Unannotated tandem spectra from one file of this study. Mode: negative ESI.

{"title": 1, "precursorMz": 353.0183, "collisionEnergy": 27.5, "peaks": [[59.0137, 2], [96.9599, 100], [123.0451, 2], [255.0506, 3]]}

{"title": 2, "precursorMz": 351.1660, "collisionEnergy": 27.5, "peaks": [[59.0138, 100]]}

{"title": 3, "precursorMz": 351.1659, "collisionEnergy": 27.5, "peaks": [[59.0137, 100]]}

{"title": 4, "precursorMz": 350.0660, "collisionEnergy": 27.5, "peaks": [[78.9589, 5], [96.9599, 100], [96.9691, 17], [252.0994, 3]]}

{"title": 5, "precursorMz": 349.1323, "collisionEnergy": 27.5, "peaks": [[58.9959, 11], [59.0138, 6], [102.9858, 100], [120.9961, 6], [163.0068, 12], [164.0352, 4], [190.0874, 4], [191.0459, 4], [218.1189, 7], [233.0930, 16], [245.0926, 5], [259.0725, 5], [261.1241, 3], [287.1037, 6]]}

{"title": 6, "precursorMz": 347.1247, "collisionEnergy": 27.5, "peaks": [[59.0138, 83], [84.0453, 43], [85.0294, 23], [101.0242, 25], [129.0195, 29], [131.0375, 51], [158.0609, 71], [175.0873, 23], [259.1090, 20], [269.0935, 39], [287.1039, 100], [305.1140, 26], [329.1129, 31], [347.1292, 61]]}

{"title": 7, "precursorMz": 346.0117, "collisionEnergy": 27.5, "peaks": [[59.0138, 89], [60.0172, 9], [61.9883, 100], [158.0366, 4], [159.0335, 4], [201.0258, 12], [202.0273, 41], [203.0229, 38], [204.0000, 41], [204.0274, 14]]}

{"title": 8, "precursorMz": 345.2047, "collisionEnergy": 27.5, "peaks": [[59.0138, 22], [160.8225, 2], [212.0665, 3], [263.2015, 100], [324.0531, 2], [345.2045, 49]]}

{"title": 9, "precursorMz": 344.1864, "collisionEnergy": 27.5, "peaks": [[69.0096, 1], [299.1654, 6], [344.1866, 100]]}

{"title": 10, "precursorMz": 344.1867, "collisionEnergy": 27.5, "peaks": [[283.1695, 3], [299.1652, 2], [344.1866, 100]]}

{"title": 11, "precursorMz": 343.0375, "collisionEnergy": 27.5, "peaks": [[59.0138, 100], [96.9214, 6], [109.0351, 5], [127.9447, 4], [157.0352, 8], [164.0296, 5], [166.9202, 9], [178.9771, 5], [184.8864, 6], [201.0258, 95], [228.2057, 5], [315.9381, 5], [331.7050, 4], [343.0388, 5]]}

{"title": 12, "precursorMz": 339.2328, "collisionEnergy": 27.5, "peaks": [[163.1127, 100], [339.2331, 48]]}

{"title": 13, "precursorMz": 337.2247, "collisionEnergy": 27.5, "peaks": [[71.0136, 5], [82.0410, 25], [141.0921, 54], [195.1242, 4], [337.2244, 100]]}

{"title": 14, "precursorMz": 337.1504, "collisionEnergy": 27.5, "peaks": [[59.0138, 100]]}

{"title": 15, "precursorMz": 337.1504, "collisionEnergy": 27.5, "peaks": [[59.0138, 100]]}

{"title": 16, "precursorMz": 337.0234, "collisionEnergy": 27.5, "peaks": [[96.9600, 100]]}

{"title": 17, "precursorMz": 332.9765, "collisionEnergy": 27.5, "peaks": [[59.0137, 93], [152.9958, 3], [157.0354, 11], [159.0151, 6], [190.9651, 7], [201.0255, 100], [332.9775, 8]]}

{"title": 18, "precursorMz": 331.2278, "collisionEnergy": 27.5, "peaks": [[299.2016, 100], [331.2278, 7]]}

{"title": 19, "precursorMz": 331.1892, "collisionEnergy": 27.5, "peaks": [[59.0137, 30], [249.1860, 100], [249.2124, 3], [331.1901, 59]]}

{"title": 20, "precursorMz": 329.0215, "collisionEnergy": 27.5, "peaks": [[59.0137, 29], [78.9592, 2], [103.9802, 2], [143.0200, 13], [145.9523, 2], [148.9633, 2], [159.0147, 96], [187.0097, 100], [201.0253, 15], [203.2039, 3], [329.0211, 10]]}

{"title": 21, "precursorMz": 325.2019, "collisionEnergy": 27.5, "peaks": [[275.1658, 15], [293.1759, 30], [312.9201, 14], [325.1998, 100]]}

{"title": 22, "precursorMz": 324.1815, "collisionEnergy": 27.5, "peaks": [[130.0872, 100], [324.1815, 38]]}

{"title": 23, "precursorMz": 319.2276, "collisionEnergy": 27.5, "peaks": [[63.0551, 1], [287.3040, 1], [319.2278, 100]]}

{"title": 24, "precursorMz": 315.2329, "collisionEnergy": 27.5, "peaks": [[283.2067, 100], [315.2291, 4]]}

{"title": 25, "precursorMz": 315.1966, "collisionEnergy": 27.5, "peaks": [[59.0140, 1], [139.8514, 1], [315.1967, 100]]}

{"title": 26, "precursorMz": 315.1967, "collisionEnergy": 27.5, "peaks": [[315.1966, 100]]}

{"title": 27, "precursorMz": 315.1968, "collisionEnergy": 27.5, "peaks": [[59.0135, 2], [127.0779, 1], [203.7909, 1], [215.1288, 3], [285.1850, 3], [287.2020, 1], [297.1851, 2], [315.1966, 100]]}

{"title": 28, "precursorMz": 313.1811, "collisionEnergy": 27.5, "peaks": [[59.0135, 4], [78.8948, 4], [121.0293, 4], [193.8853, 4], [199.0179, 4], [220.9587, 5], [283.1700, 100], [295.1689, 34], [313.1791, 92]]}

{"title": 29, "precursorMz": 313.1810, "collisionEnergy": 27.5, "peaks": [[313.1811, 100]]}

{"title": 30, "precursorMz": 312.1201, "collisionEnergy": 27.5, "peaks": [[61.9883, 100], [96.9695, 3], [132.0304, 3], [249.1251, 3]]}

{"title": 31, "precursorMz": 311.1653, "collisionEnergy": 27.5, "peaks": [[59.0137, 29], [171.1027, 6], [247.0924, 5], [253.0502, 7], [281.0463, 9], [281.1547, 6], [283.1704, 100], [293.2090, 7], [296.0685, 6], [311.1624, 51]]}

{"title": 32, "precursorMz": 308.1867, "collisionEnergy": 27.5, "peaks": [[130.0871, 100], [308.1866, 28]]}

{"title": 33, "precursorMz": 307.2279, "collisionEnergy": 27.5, "peaks": [[54.6666, 4], [61.8644, 3], [88.7631, 4], [90.3847, 4], [92.1939, 4], [99.8594, 4], [171.5031, 4], [208.2776, 4], [285.3296, 4], [307.2287, 100]]}

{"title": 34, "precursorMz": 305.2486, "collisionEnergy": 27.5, "peaks": [[54.8267, 2], [59.0137, 7], [65.6588, 1], [66.7175, 2], [73.3040, 1], [73.5222, 1], [100.4415, 2], [115.9669, 2], [305.2484, 100]]}

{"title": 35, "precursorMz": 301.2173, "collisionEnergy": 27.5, "peaks": [[283.2067, 100], [301.2141, 30]]}

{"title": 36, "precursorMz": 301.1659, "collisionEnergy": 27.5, "peaks": [[161.0642, 2], [217.0720, 75], [285.1348, 41], [301.1660, 100]]}

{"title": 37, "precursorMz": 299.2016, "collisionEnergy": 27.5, "peaks": [[107.9817, 1], [283.1703, 1], [299.2016, 100]]}

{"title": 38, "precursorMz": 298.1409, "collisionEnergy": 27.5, "peaks": [[59.0138, 100]]}

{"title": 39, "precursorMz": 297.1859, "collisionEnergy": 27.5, "peaks": [[254.8225, 1], [297.1859, 100]]}

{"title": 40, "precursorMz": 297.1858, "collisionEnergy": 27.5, "peaks": [[183.0117, 48], [199.1122, 5], [214.8959, 6], [267.8060, 3], [282.1626, 8], [297.1859, 100]]}

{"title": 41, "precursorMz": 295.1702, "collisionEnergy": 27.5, "peaks": [[76.9039, 3], [92.0948, 3], [251.1428, 5], [265.1229, 5], [277.1799, 5], [279.1375, 4], [280.1469, 3], [295.1690, 100]]}

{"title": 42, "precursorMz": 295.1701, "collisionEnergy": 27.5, "peaks": [[59.0137, 1], [62.9861, 1], [100.1134, 1], [110.0873, 1], [161.0466, 1], [251.1435, 1], [256.0714, 1], [279.1380, 1], [295.1703, 100]]}

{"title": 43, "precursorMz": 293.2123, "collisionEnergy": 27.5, "peaks": [[96.9600, 83], [103.8667, 2], [125.0972, 2], [151.1125, 2], [185.1183, 12], [220.1471, 10], [221.1539, 17], [236.1051, 10], [293.2122, 100]]}

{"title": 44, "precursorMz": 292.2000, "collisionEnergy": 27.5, "peaks": [[97.0658, 64], [98.0690, 27], [131.8354, 3], [137.1392, 3], [193.1240, 11], [194.1267, 17], [211.1338, 32], [212.1377, 51], [240.8452, 3], [292.2003, 100]]}

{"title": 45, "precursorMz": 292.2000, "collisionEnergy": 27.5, "peaks": [[97.0658, 64], [98.0690, 27], [131.8354, 3], [137.1392, 3], [193.1240, 11], [194.1267, 17], [211.1338, 32], [212.1377, 51], [240.8452, 3], [292.2003, 100]]}

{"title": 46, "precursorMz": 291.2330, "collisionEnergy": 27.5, "peaks": [[86.1194, 6], [121.0295, 9], [291.2326, 100]]}

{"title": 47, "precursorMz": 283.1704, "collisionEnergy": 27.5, "peaks": [[59.0135, 6], [69.8938, 1], [85.0657, 23], [185.0970, 10], [198.1052, 18], [201.0257, 1], [213.0913, 1], [239.2006, 1], [265.1807, 3], [283.1681, 100]]}

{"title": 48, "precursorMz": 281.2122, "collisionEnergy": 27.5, "peaks": [[51.6326, 2], [63.2444, 3], [76.5198, 3], [90.5760, 3], [93.7828, 3], [143.3857, 3], [281.2123, 100]]}

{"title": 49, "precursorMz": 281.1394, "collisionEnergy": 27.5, "peaks": [[237.1496, 100], [281.1389, 58]]}

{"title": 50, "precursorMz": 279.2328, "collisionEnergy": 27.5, "peaks": [[54.2821, 1], [55.4727, 2], [55.8457, 1], [58.1321, 2], [77.9624, 2], [90.6431, 1], [137.9631, 2], [279.2328, 100]]}

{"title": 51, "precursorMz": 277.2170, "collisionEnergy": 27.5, "peaks": [[55.9833, 2], [59.0138, 2], [132.8516, 2], [151.8528, 2], [255.0675, 2], [277.2170, 100]]}

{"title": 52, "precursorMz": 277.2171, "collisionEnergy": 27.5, "peaks": [[60.2313, 1], [71.7473, 1], [78.4454, 1], [179.8099, 1], [261.5109, 1], [277.2172, 100]]}

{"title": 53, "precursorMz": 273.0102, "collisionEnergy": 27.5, "peaks": [[125.0093, 18], [126.9887, 15], [168.9992, 100], [183.0150, 4]]}

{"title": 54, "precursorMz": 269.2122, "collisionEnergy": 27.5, "peaks": [[54.7368, 1], [59.7983, 1], [75.6388, 1], [82.3535, 1], [92.1998, 1], [139.1138, 1], [269.2122, 100]]}

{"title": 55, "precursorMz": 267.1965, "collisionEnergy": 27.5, "peaks": [[139.1128, 4], [223.2057, 2], [267.1966, 100]]}

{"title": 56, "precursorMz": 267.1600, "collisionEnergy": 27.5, "peaks": [[59.0140, 9], [83.0495, 6], [191.1448, 7], [235.1338, 100], [267.1588, 51]]}

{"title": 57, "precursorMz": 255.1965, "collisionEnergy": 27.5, "peaks": [[169.1234, 12], [237.1850, 12], [255.1963, 100]]}

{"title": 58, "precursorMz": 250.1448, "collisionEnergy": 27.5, "peaks": [[250.1447, 100]]}

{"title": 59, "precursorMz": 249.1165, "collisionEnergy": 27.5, "peaks": [[159.0853, 3], [161.1004, 100], [249.1165, 29]]}

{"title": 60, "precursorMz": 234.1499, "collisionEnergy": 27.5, "peaks": [[59.0136, 1], [234.1498, 100]]}

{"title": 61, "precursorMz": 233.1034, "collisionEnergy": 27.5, "peaks": [[59.0137, 9], [74.9907, 4], [149.0094, 55], [217.0721, 99], [233.1034, 100]]}

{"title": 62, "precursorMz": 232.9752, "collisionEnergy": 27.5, "peaks": [[59.0138, 100], [188.9855, 10], [232.9754, 7]]}

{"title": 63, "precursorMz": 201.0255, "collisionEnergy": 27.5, "peaks": [[59.0138, 100], [87.0152, 3], [157.0354, 6], [201.0256, 8]]}

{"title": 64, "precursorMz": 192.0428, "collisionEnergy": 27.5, "peaks": [[95.0500, 5], [112.0120, 10], [121.0295, 7], [123.0454, 9], [149.0244, 27], [177.0193, 100], [192.0426, 8]]}

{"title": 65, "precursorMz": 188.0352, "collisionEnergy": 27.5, "peaks": [[144.0454, 100], [188.0356, 3]]}

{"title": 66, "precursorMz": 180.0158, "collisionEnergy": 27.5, "peaks": [[63.9623, 100], [79.9573, 40], [88.0225, 31], [116.0715, 17], [132.0487, 27]]}

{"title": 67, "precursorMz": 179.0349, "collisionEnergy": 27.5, "peaks": [[134.0373, 2], [135.0451, 100], [179.0349, 18]]}

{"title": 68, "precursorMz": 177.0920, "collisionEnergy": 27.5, "peaks": [[94.1198, 1], [154.5085, 1], [177.0919, 100]]}

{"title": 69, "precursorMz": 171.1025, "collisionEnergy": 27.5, "peaks": [[125.0971, 24], [127.0763, 100], [171.1025, 22]]}

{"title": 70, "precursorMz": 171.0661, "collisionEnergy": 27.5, "peaks": [[127.0763, 100], [171.0661, 14]]}

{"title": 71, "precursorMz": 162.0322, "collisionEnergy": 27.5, "peaks": [[53.0230, 1], [107.0069, 2], [120.0209, 2], [123.8867, 2], [134.0373, 27], [162.0322, 100]]}

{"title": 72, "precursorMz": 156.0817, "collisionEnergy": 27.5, "peaks": [[128.0502, 2], [156.0818, 100]]}

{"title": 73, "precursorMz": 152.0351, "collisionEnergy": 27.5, "peaks": [[122.0372, 23], [152.0352, 100]]}

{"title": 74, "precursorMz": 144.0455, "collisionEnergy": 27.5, "peaks": [[144.0454, 100]]}

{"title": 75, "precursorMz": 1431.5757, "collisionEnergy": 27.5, "peaks": [[285.1608, 41], [341.1028, 10], [355.0824, 8], [358.1059, 25], [370.1055, 48], [371.1101, 6], [373.1292, 100], [374.1328, 9], [385.1292, 42], [565.1925, 55], [566.1954, 8], [865.3757, 46], [866.3763, 5], [867.3782, 5]]}

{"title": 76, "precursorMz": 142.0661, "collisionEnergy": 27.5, "peaks": [[142.0661, 100]]}

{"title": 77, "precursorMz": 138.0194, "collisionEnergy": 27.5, "peaks": [[94.0377, 3], [108.0216, 27], [138.0195, 100]]}

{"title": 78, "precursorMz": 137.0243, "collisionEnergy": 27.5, "peaks": [[93.0344, 100], [137.0243, 33]]}

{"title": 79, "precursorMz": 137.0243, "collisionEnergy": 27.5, "peaks": [[93.0344, 100], [137.0243, 34]]}

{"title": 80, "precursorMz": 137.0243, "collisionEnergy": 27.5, "peaks": [[93.0344, 100], [137.0243, 34]]}

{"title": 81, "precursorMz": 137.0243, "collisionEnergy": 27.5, "peaks": [[93.0344, 100], [137.0244, 31]]}

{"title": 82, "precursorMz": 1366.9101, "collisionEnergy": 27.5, "peaks": [[147.0451, 5], [164.0714, 8], [245.1052, 7], [314.1876, 5], [447.2164, 50], [462.2401, 100], [1351.8909, 9], [1366.9122, 45]]}

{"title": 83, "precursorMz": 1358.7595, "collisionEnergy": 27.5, "peaks": [[118.0661, 5], [147.0451, 13], [164.0715, 26], [200.1077, 2], [219.1503, 8], [446.2424, 2], [464.2552, 100]]}

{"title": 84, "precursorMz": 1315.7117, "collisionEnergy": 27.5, "peaks": [[91.0553, 3], [118.0660, 18], [147.0451, 9], [158.0976, 4], [164.0717, 5], [187.1238, 2], [200.1078, 4], [212.1441, 2], [244.0975, 2], [255.1866, 2], [298.1915, 2], [418.2134, 2], [446.2449, 30], [868.4600, 100]]}

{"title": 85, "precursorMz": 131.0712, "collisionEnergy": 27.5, "peaks": [[85.0658, 100], [131.0712, 79]]}

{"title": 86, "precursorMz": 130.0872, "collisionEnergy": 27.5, "peaks": [[84.0818, 1], [130.0872, 100]]}

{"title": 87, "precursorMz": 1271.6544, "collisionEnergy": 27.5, "peaks": [[152.9958, 60], [171.0056, 4], [223.0008, 11], [241.0117, 21], [279.2328, 81], [315.0484, 7], [595.2890, 100]]}

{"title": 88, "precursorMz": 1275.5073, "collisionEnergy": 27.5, "peaks": [[148.0401, 13], [150.0557, 6], [161.0481, 24], [175.0509, 32], [203.0458, 9], [232.0855, 8], [233.0928, 33], [244.0979, 55], [245.0934, 6], [287.1034, 8], [305.1151, 6], [468.1766, 23], [605.2612, 21], [635.2725, 100]]}

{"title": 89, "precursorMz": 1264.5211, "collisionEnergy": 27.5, "peaks": [[97.0291, 5], [125.0606, 21], [142.0627, 2], [149.0607, 2], [164.1189, 5], [166.0869, 8], [169.0506, 7], [208.1090, 85], [252.0987, 100], [505.2054, 75], [758.3110, 27]]}

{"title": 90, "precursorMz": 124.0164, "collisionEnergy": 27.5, "peaks": [[66.0346, 1], [94.0299, 3], [95.0137, 2], [96.0171, 1], [124.0164, 100]]}

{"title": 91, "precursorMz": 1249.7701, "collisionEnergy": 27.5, "peaks": [[112.0768, 3], [130.0870, 5], [225.1609, 13], [241.0502, 14], [253.0498, 5], [256.0743, 14], [296.0682, 12], [297.0412, 16], [300.0636, 23], [312.0632, 31], [315.0873, 50], [327.0860, 19], [903.6630, 100], [1249.7678, 87]]}

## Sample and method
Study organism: Selaginella moellendorffii
Mass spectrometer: Q Exactive
Project: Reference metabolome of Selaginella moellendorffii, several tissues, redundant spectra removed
